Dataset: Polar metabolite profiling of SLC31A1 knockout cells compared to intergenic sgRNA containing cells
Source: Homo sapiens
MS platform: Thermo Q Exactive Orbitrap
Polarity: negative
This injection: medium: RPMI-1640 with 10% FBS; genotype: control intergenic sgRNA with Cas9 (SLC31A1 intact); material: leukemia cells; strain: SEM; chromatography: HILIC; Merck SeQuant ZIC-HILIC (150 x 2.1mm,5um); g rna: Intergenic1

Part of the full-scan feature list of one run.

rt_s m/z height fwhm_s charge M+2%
677 495.043 6.2e5 16 - -
677 458.999 3.7e5 21 - -
677 423.250 3.0e5 12 - -
677 306.940 2.5e5 28 - -
677 525.054 2.0e5 17 - -
677 138.037 1.9e5 12 - -
677 235.170 1.9e5 52 - -
678 135.026 1.5e6 8 - -
678 392.028 7.3e5 10 - -
678 249.042 4.8e5 14 - -
678 491.048 3.3e5 12 - -
678 198.060 2.6e5 55 - -
678 97.029 2.0e5 6 - -
679 229.035 9.3e5 15 - -
679 197.996 5.3e5 24 - -
679 375.038 2.6e5 8 - -
679 419.064 2.0e5 13 - -
679 266.052 1.9e5 18 - -
680 271.046 5.8e5 14 - -
680 280.039 3.6e5 17 - -
680 381.048 3.5e5 31 - -
680 343.031 3.4e5 20 - -
680 231.062 2.6e5 10 - -
680 305.062 1.9e5 9 - -
682 179.020 6.6e5 14 - -
682 152.989 6.3e5 12 - -
682 134.047 5.7e5 10 - -
682 335.073 4.8e5 10 - -
682 521.059 2.9e5 16 - -
682 260.992 2.3e5 51 - -
682 391.031 2.0e5 6 - -
682 227.020 1.8e5 15 - -
682 135.013 1.8e5 6 - -
683 117.019 1.2e6 15 - -
683 175.036 9.6e5 10 - -
683 437.037 5.5e5 18 - -
683 275.052 3.9e5 10 - -
683 259.046 2.9e5 14 - -
683 260.041 2.8e5 17 - -
683 153.989 2.5e5 13 - -
